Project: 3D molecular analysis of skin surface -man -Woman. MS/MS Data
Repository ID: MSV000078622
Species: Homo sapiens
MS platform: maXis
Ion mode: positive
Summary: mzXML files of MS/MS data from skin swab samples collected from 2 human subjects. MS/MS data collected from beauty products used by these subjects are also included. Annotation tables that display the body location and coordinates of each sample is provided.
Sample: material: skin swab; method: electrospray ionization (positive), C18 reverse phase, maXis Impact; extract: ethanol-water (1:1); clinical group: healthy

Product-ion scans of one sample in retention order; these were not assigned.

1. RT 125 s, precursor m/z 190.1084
173.1013|233,172.0922|228,170.9819|300,170.1086|167,168.0334|256,167.9741|261
166.9826|239,149.9757|233,147.9985|278,145.1028|233,144.9878|167,144.1016|1000
108.9249|194,103.0375|233

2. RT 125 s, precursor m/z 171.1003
171.0999|1000,169.0746|476,169.0474|960,154.0980|341,144.1001|254,142.0625|190
141.9843|413,141.0586|373,131.9983|381,128.9500|444,124.0818|310,110.9741|254
109.0226|349,106.1411|254

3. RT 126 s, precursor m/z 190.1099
190.1075|150,173.0962|116,172.0923|164,153.1214|150,147.9720|133,145.0981|143
144.9591|154,144.1015|1000,137.8672|157,118.0844|126,106.9485|113,96.9391|198

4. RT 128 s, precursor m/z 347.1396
345.1904|192,282.9067|208,234.0704|214,202.1256|172,185.1062|162,185.0796|1000
154.0606|308,153.0557|399,139.0390|409,123.1170|153,111.0434|156,110.0391|166
95.0078|166,78.8948|159

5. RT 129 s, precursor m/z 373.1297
371.1193|406,357.2095|1000,355.2676|458,354.1995|333,339.2889|396,330.1544|365
328.2083|552,304.0987|469,265.2568|510,251.1467|542,172.0949|323,171.0991|500
133.0981|469,109.0995|542

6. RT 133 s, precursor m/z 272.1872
241.0791|515,239.9711|427,239.1610|417,237.1005|466,230.9604|505,227.1503|437
182.0935|1000,173.0936|398,167.0718|466,158.0885|524,143.1082|456,139.0683|437
124.9746|408,123.1128|408

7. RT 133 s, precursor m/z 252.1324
232.1442|593,232.0775|780,230.8936|1000,211.0521|814,197.0818|678,195.0533|525
193.0850|983,193.0407|881,191.0194|559,178.0800|424,169.0644|627,163.0663|695
160.9841|593,140.1573|186

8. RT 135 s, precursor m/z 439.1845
428.2245|896,420.1259|862,417.2064|1000,408.1793|845,396.2148|931,378.0018|845
329.0599|896,303.1279|811,303.0933|914,285.1673|811,178.9309|845,137.0670|828
129.1016|879,125.9889|845

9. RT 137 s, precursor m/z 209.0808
193.1430|557,182.0937|1000,178.0667|442,142.9606|459,104.0257|541

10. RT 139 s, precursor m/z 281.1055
244.0637|562,241.0110|490,225.1093|521,225.0526|510,223.0509|583,209.0777|490
206.1145|521,201.0039|521,197.1293|521,193.0296|562,185.0777|479,177.0881|562
176.9849|1000,125.0547|833

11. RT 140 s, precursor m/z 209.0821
209.0806|1000,196.0662|118,196.0049|172,194.0512|261,193.0877|207,192.0962|232
189.1345|320,188.0468|236,180.0452|212,153.0057|232,149.0609|261,133.0958|108
123.8492|232,118.0628|192

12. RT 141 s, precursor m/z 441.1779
441.1721|1000,439.2106|199,434.9753|290,401.2053|318,393.2689|324,381.1536|199
380.6992|330,298.2209|256,297.1462|295,268.0839|256,233.9973|199,152.0520|239
148.0567|261,124.0840|210

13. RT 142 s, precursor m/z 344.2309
328.1985|264,327.2002|1000,312.0747|167,309.2003|290,275.1251|186,253.0939|219
248.1345|186,247.1543|182,246.1573|223,242.0780|182,215.1136|197,191.2173|201
187.1020|368,139.0286|167

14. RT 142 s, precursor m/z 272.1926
256.2306|800,228.1650|600,219.1155|700,213.1212|566,201.1308|866,195.1032|650
182.0993|933,182.0802|733,167.0238|766,165.0291|866,158.9830|1000,130.0620|683
109.0642|716,97.0312|833

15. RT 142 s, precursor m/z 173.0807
173.0836|490,171.0992|1000,154.9465|500,154.0412|443,148.0107|500,146.1210|396
143.1057|396,135.0798|349,132.0509|368,131.9983|321,128.9840|387,128.1018|538
125.9821|396,96.0416|500

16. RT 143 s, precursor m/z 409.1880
409.1827|1000,407.2428|286,400.1817|255,394.2168|267,393.0599|292,370.3760|273
335.1195|404,332.8574|329,207.0097|261,200.0627|292,184.0836|280,169.0488|261
164.0716|292,99.0430|267

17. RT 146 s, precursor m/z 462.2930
462.2909|1000,455.8006|356,446.0182|356,445.2619|466,426.4800|347,373.1155|424
361.4155|458,358.0864|347,279.1465|432,279.1104|347,255.2664|458,237.1004|449
201.0942|458,181.0480|365

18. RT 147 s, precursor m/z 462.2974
456.8333|560,446.2676|1000,445.2620|976,427.1869|536,393.2175|690,329.1823|524
301.0781|560,284.1497|643,279.1169|726,276.1129|595,199.1207|560,182.0533|512
116.0668|571,115.0890|655

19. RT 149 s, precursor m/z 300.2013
300.1990|1000,298.1659|151,285.1805|148,280.0553|339,275.2704|195,257.2374|178
250.1479|158,239.2347|144,238.1126|185,213.0311|161,199.1797|154,178.0029|148
122.9759|164,107.0843|161

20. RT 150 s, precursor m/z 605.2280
603.6970|789,603.4897|775,603.3232|634,601.6381|1000,537.8193|705,529.6725|634
481.2376|648,426.1593|817,407.6925|944,389.6898|817,359.0132|634,343.1006|705
261.0728|705,205.0529|747

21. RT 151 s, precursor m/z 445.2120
419.9950|39,395.2287|49,266.1471|146,265.1437|1000,250.2864|45,248.1414|66
247.1339|193,217.1184|85,200.1104|50,199.1058|56,193.0876|39,159.1188|41
131.0886|54,129.0631|64

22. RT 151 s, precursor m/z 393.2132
393.2088|1000,390.6803|124,371.0616|95,344.1224|76,343.1633|95,319.0935|109
263.1412|76,224.1071|102,167.0777|93,166.0709|87,153.0671|93,149.0948|76
120.0648|78,86.0000|87

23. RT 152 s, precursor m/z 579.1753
575.2917|894,528.3223|682,460.1313|636,394.1533|667,361.1051|1000,325.1258|697
287.0486|682,281.1520|667,270.1176|636,265.1465|667,222.0355|712,201.0546|758
155.0728|697,120.0823|651

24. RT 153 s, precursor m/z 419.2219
416.1927|441,413.2152|980,412.8815|1000,409.7606|335,365.1135|375,297.1840|349
297.1394|362,290.1522|434,268.0800|553,255.0566|395,244.0917|408,235.0762|349
224.1012|362,217.1317|382

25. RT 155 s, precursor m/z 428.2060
426.2548|532,415.2494|1000,408.0502|542,386.2169|553,383.0884|564,361.1202|489
335.1375|479,321.6759|458,314.0903|575,289.0920|606,251.1182|521,234.9906|468
217.1108|649,129.0992|617

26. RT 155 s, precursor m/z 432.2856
416.2545|377,415.3301|111,415.2523|1000,414.0293|115,406.7487|126,405.1569|118
378.7368|115,326.6884|113,258.1230|111,236.0595|148,219.1036|118,199.0505|126
166.0504|107,133.0819|109

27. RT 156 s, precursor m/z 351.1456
349.1592|911,342.9973|643,331.0660|750,309.1301|822,299.9828|571,291.0306|857
279.1368|929,250.0848|822,227.0420|732,191.0164|553,129.0698|607,115.9703|607
115.0378|1000,104.9125|929

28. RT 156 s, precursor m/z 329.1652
276.1327|299,269.1338|1000,216.1127|545,215.0993|323,215.0720|353,211.1415|329
187.1132|395,173.0961|281,173.0568|323,171.0781|311,168.1185|335,149.0966|820
128.0634|425,107.0489|305

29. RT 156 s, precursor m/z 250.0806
250.0799|1000,248.1312|327,215.1333|265,208.0904|401,204.0766|290,201.1025|340
199.0730|358,184.0538|574,167.1240|370,166.1093|253,133.1026|364,119.0182|284
104.9940|309,80.0995|253

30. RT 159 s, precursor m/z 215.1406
179.9198|74,175.0417|259,174.9865|556,173.1460|766,172.1270|1000,167.0650|469
142.0508|679,131.0421|716,104.0562|556

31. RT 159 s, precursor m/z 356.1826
337.1919|1000,298.1454|962,267.1140|846,265.1078|846,248.0500|827,237.0545|827
226.1017|788,223.1550|943,181.1176|904,181.0426|846,169.0773|885,167.0701|788
113.0678|865,79.9464|943

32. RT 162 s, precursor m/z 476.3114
476.3053|354,473.8583|185,459.2816|1000,441.2735|182,435.9556|230,435.7229|166
371.2256|208,303.1279|185,243.1630|172,221.1459|221,210.9914|162,177.1127|273
166.0865|179,128.9886|166

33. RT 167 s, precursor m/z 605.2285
602.6980|903,602.2242|822,553.9059|774,515.1320|806,495.0785|822,451.8071|758
401.1137|806,278.0907|952,250.1070|806,249.1104|774,221.0729|774,195.0476|1000
144.0667|839,129.1022|935

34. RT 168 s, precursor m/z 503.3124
489.2159|670,477.4691|680,476.1742|536,465.5130|711,450.2561|536,442.0722|526
336.1330|598,265.1628|876,257.0468|619,256.8873|495,196.9840|495,185.0759|526
148.0567|495,133.0829|1000

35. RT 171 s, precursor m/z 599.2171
597.2823|723,594.6201|769,590.4832|1000,579.4662|908,534.2578|769,511.5068|723
446.7243|831,435.1620|738,357.1304|800,353.1910|800,171.0391|723,167.0675|738
147.0727|861,98.0985|708

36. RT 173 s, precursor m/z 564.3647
562.7693|531,562.5286|513,549.3381|929,548.3430|513,547.3273|1000,485.1352|496
471.8760|646,323.0945|504,261.9449|469,179.0718|443,177.1171|504,134.0295|434
133.0875|504,121.0700|469

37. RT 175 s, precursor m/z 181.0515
181.0483|1000,179.1126|134,157.9733|117,154.0684|131,135.9369|80,123.0046|99

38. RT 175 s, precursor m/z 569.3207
569.3143|1000,564.6072|183,556.8039|156,482.1811|131,393.0992|153,317.1024|134
293.9952|139,267.1268|137,230.1019|128,145.1700|153,141.0681|145,135.0775|142
129.0992|139,121.0678|148

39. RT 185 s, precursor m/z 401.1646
383.2389|576,383.1477|910,382.7209|616,331.1176|768,316.0888|525,310.0909|525
247.1011|667,233.1039|606,220.0886|546,219.1011|647,217.0858|576,173.0676|546
167.0690|1000,129.0721|647

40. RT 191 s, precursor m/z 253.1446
251.0835|942,251.0047|1000,235.2042|808,233.0636|904,197.0426|808,195.1010|827
187.1499|1000,171.0990|923,165.0314|962,159.0005|923,151.1158|923,148.9879|750
123.0796|942,109.0621|808

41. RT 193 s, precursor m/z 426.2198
426.2154|669,424.2268|522,424.1297|504,423.7432|461,415.2361|1000,409.0439|469
395.2252|522,380.0977|443,276.1593|504,226.0829|469,179.0665|443,169.9660|426
141.0776|435,133.0833|522

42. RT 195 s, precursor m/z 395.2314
393.2147|571,393.1876|1000,392.7560|421,380.2216|381,362.2291|421,351.0975|397
340.2021|421,336.1126|428,283.1543|460,265.1594|421,210.1163|397,144.0762|381
133.0786|428,107.0452|413

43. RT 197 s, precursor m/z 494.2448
369.1702|413,324.1038|468,317.1331|437,315.1587|444,298.1508|405,297.1533|1000
295.0764|452,287.1159|397,267.1169|389,225.1001|397,191.1016|405,175.0731|428
133.0609|405,107.0464|968

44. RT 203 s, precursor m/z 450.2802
450.2810|1000,427.8990|285,407.1063|227,394.2088|212,383.4455|250,380.3654|212
287.0555|208,286.1628|212,252.1316|227,243.1513|338,221.1427|573,146.0946|250
134.0897|219,133.0842|196

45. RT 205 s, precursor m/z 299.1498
297.2426|846,297.1153|942,284.1598|789,268.1132|961,257.2437|942,229.1188|846
183.1290|827,182.0668|942,161.0977|1000,155.0506|865,153.0893|981,141.9534|846
135.0828|827,107.0843|789

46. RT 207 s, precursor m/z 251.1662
249.1490|815,235.1323|777,233.0454|907,210.9594|944,195.0559|759,193.9929|703
191.1100|1000,189.1590|518,175.0285|352,160.0486|667,149.0924|593,143.1009|555
115.9553|889,98.9855|500

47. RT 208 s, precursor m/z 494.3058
492.7779|539,492.2960|716,491.2998|598,466.7630|627,457.2205|618,450.3066|638
441.7625|549,441.2649|539,408.1025|579,309.1848|1000,265.1627|765,222.1355|529
221.1368|598,133.0853|735

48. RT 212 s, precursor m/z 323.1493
323.1452|1000,321.2184|225,321.1612|233,321.1230|213,305.0433|174,290.1319|241
285.2881|170,239.0963|194,235.1341|162,229.1641|395,209.0562|194,199.0534|162
133.0062|178,132.0280|182

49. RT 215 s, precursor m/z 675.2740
673.1995|722,651.7087|509,594.3289|676,553.6715|546,505.3057|528,439.0854|500
345.1753|833,314.0974|824,313.1212|509,313.0870|759,259.1087|528,181.0478|1000
171.0860|481,152.0440|935

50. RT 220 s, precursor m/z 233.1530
233.1506|1000,231.0821|593,215.1393|605,201.0519|432,195.1005|494,184.0917|630
151.0427|618,144.9830|370,125.0903|420,99.0371|309

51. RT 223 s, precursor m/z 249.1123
227.1141|679,226.9971|340,224.2501|811,218.0944|981,217.9563|679,206.1258|528
203.0687|736,194.1232|604,178.8961|377,175.9327|1000,165.9940|755,150.9937|981
147.1089|774,127.8451|925

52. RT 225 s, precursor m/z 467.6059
465.2476|355,465.2205|819,462.2605|619,461.9296|735,461.2846|432,460.8787|348
460.2810|709,459.9222|432,366.2016|394,320.1680|355,298.6815|400,287.1577|368
254.1357|606,199.1236|1000

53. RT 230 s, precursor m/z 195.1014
195.1013|1000,177.1093|353,170.9767|247,169.0152|323,161.0623|241,153.0943|224
152.0545|312,135.1168|300,133.0981|512,132.0601|229,128.0590|335,116.9669|276
107.9924|341,104.0541|253

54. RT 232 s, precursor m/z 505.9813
495.3311|434,482.0503|481,419.2533|419,333.1624|574,331.2003|574,265.1817|434
263.0930|450,243.1523|667,221.1441|496,149.0609|457,133.0831|706,124.0764|426
102.0676|1000,96.9940|450

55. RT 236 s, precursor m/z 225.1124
225.1092|1000,217.0964|202,186.9567|168,183.9405|185,181.1229|214,179.1784|147
178.0109|160,167.0263|206,166.0556|269,165.0902|214,127.0768|143,123.0774|189
122.9803|219,105.0675|122

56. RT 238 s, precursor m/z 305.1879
295.1563|340,282.0903|333,270.0688|284,262.8733|340,247.1667|305,246.1528|298
245.1498|1000,242.0933|319,234.1067|376,220.0856|390,217.0787|305,151.0695|312
151.0083|362,149.0607|291

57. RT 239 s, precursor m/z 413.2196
413.2147|1000,411.2067|627,376.2584|332,363.2523|281,361.2298|235,327.1238|224
295.0572|271,287.2711|235,256.9924|337,251.1181|255,209.1510|255,172.0921|230
167.0726|275,131.0488|240

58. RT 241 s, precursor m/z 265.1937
265.1961|598,245.1218|598,223.1897|610,222.1850|1000,219.0124|584,211.1156|584
206.1630|637,205.1593|623,198.2204|598,187.1487|623,155.0803|598,130.0643|766
106.0694|637,93.0676|610

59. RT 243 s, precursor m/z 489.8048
423.1538|667,394.2999|680,382.7485|667,375.2213|693,371.2307|1000,363.7574|733
338.8527|680,317.1488|680,310.1040|707,279.8401|760,243.1458|747,236.8126|693
199.1294|707,168.1058|707

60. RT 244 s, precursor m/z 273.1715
273.1713|672,271.0977|1000,212.0825|459,211.0665|869,200.1387|885,199.1517|836
193.1181|721,186.9323|590,141.0870|656,141.0681|492,139.0521|672,131.9069|836

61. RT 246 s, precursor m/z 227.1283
227.1262|1000,225.1098|199,224.1250|174,219.0212|250,213.1386|233,212.1143|131
209.1496|178,191.1430|140,182.9940|157,168.0825|195,157.9483|169,145.9286|144
143.9903|153,117.8898|220

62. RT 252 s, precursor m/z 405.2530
403.1807|437,388.2417|1000,387.2406|778,369.2228|615,367.1922|348,343.2481|341
325.2047|393,323.1588|341,318.3510|437,229.0526|385,227.1228|370,225.0950|341
176.9398|363,149.0362|333

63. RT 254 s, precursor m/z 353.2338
353.2307|1000,351.2646|177,351.2162|158,337.1585|112,334.2016|58,326.3395|60
297.8976|60,293.0914|67,275.2239|63,244.1069|109,195.1391|91,192.0574|72
125.0946|58,100.1093|74

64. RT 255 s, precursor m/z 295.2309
293.2411|279,275.2076|133,267.1006|128,234.1371|120,225.0821|120,179.0291|107
174.0739|122,171.0936|107,161.1333|250,160.1329|1000,143.0794|112,142.1193|115
125.0923|109,119.0876|117

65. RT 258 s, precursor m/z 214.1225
214.1194|1000,198.1530|203,186.1004|178,184.8321|84,181.0718|188,157.0117|198
149.1312|178

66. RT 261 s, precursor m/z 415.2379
413.3208|639,397.2230|931,377.2711|597,355.1847|639,298.6881|653,278.0505|709
277.1023|695,276.9301|1000,261.2238|778,201.1702|625,177.1118|667,153.0867|639
143.1070|722,125.0924|653

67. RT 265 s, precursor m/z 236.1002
236.0969|327,228.0235|239,216.9994|245,210.0411|132,209.0473|220,194.0065|189
179.0743|302,177.0932|1000,171.0311|233,163.0762|208,125.0923|82,121.1115|277
98.0945|226,96.1295|327

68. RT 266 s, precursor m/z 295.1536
293.2488|340,293.1698|118,289.1156|128,277.1951|111,235.1257|111,219.0711|131
205.0186|141,193.1206|141,183.1342|175,183.0965|145,179.0717|125,161.1362|232
160.1311|1000,153.0572|165

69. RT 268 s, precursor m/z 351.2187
351.2159|1000,349.2033|306,333.1187|141,317.0315|121,289.2038|162,284.1900|118
279.1436|132,237.1003|124,211.0895|132,206.0515|154,177.0616|132,170.0827|149
154.0906|118,125.0437|182

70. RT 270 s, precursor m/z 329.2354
327.2066|979,312.2203|1000,311.2295|484,293.2188|790,284.0892|516,281.1619|474
266.9543|442,253.2259|432,211.0779|526,189.1179|411,179.0797|484,175.1100|400
137.0552|474,95.0866|568

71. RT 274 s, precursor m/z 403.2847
401.2567|470,394.1768|494,385.2162|988,383.2463|482,346.6963|639,345.1677|494
271.1454|590,227.2159|518,226.2182|1000,205.1212|470,192.1484|578,181.0209|530
174.0871|506,171.1353|530

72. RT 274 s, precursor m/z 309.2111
309.2105|735,307.1842|1000,307.1506|521,307.1273|490,292.0941|479,275.1810|428
273.1776|449,263.1087|510,240.0632|418,207.1383|428,196.1105|449,171.1015|479
168.1107|398,123.0817|592

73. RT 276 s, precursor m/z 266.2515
251.2001|635,251.1685|698,228.9380|286,221.1025|1000,209.1213|794,205.2239|365
196.0298|841,184.0700|381,181.1228|429,173.0594|587,159.0230|666,137.0226|746
127.0475|841,123.0685|666

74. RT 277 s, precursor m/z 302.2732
284.2555|166,268.2524|79,267.2508|219,266.2465|1000,254.2429|123,245.0624|94
237.2412|76,236.2458|141,236.2333|118,125.0990|82,125.0567|71,121.1005|70
105.0674|80,87.0105|71

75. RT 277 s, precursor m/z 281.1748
281.1713|1000,279.2231|350,263.1051|442,254.2529|400,254.1006|383,237.1491|367
212.0764|375,211.0489|425,183.0777|350,179.0683|350,177.1356|375,156.1427|500
133.0589|392,117.0162|342

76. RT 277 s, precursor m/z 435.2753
435.2706|1000,433.2504|284,433.2111|259,431.3054|134,417.2788|147,416.2591|176
406.0825|153,398.0701|137,381.2465|182,373.2380|172,343.2552|137,335.1700|166
257.1518|153,211.1385|147

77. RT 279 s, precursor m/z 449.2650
447.2740|1000,429.2383|934,412.2371|627,403.2442|539,386.9521|539,379.1820|594
351.3210|528,299.0837|616,208.0672|693,196.0715|517,177.0270|616,137.9769|604
125.0945|506,121.0939|528

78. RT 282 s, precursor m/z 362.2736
360.2771|510,360.1884|428,343.2183|449,316.1389|479,281.9832|449,267.1786|541
265.1073|521,262.2250|490,242.0529|459,240.2329|1000,223.1576|439,213.1094|469
133.1025|469,126.0535|439

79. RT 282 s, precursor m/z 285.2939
285.2897|1000,283.1474|52,243.1006|53,242.2357|51,241.2320|115,240.2327|564
228.0867|48,226.0326|48,215.8870|49,194.9168|65,174.0320|55,113.8944|53
101.0593|68,81.9337|54

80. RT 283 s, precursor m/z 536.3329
534.3116|928,533.2794|643,519.3813|686,501.3098|671,455.2521|743,449.3103|743
416.9944|629,302.1443|871,293.1289|629,283.3551|857,190.0988|1000,179.1010|743
177.1144|643,102.0621|671

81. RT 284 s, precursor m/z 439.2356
436.2685|1000,405.7217|786,405.2809|671,395.1927|657,389.9605|657,386.6822|643
384.2949|686,381.3164|628,376.9958|729,255.0944|729,241.1467|628,227.0899|686
219.0858|686,181.0664|628

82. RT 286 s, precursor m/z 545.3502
543.2841|938,529.3422|708,512.2626|754,507.1005|708,503.0129|708,498.9952|877
498.4886|754,480.9969|785,480.5257|769,384.2129|846,345.9999|754,320.1106|723
221.1406|1000,210.1160|708

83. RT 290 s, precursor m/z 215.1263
213.1587|439,213.1355|1000,213.0977|573,211.2020|463,198.1109|512,185.0918|622
183.1772|500,172.0476|146,164.0994|549,154.1250|500,143.0889|537,135.0889|646
128.8618|598

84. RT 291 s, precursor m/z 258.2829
258.2799|1000,256.7211|128,256.2781|59,255.2279|89,230.8055|57,230.2556|111
217.0580|77,216.9261|114,209.0501|96,159.0154|89,146.1112|111,124.1127|69
105.0511|79,76.0848|72

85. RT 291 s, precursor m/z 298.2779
282.2587|346,281.2652|308,281.1718|346,280.2621|1000,260.0864|300,258.2493|377
257.2542|285,250.2587|385,240.2297|292,214.2234|300,213.9847|315,195.1280|285
139.1481|354,103.0496|308

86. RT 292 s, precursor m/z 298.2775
298.2759|469,281.2675|479,280.2607|1000,275.1413|260,263.2507|255,257.2398|428
254.2560|240,251.2567|240,248.2383|230,247.8428|275,205.1867|214,126.1093|245
125.0612|271,93.0560|214

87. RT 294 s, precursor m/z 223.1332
223.1299|1000,208.0902|87,205.1268|185,194.1036|347,187.1470|266,151.9758|35
143.1055|260,138.9581|214,121.0261|231,109.1493|243,101.9535|272

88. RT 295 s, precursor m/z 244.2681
242.2760|852,237.0174|685,235.0759|1000,233.1181|834,228.9044|555,227.2050|963
226.9580|574,226.1194|760,224.1159|944,205.0157|834,171.0911|592,163.1423|685
156.1377|685,130.0007|592

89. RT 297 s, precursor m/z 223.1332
223.1307|1000,221.1673|215,207.1641|221,183.9350|325,182.9592|301,169.0874|319
165.0670|301,151.9881|203,143.1056|276,141.9557|209,126.9847|270,126.0245|380
122.0902|399,103.0536|227

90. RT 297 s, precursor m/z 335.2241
333.3146|684,333.1978|1000,333.1677|855,317.6623|645,292.1312|671,291.1595|566
277.1752|684,273.9939|618,265.0653|816,185.1000|632,133.0864|539,129.0698|539
125.1013|592,109.0641|539

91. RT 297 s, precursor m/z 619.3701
617.3625|688,594.8430|637,563.4064|649,561.3441|1000,551.9307|714,531.3544|610
457.3435|637,435.2655|610,414.2519|597,337.9227|637,265.1560|637,250.1540|728
133.0864|637,106.0857|688
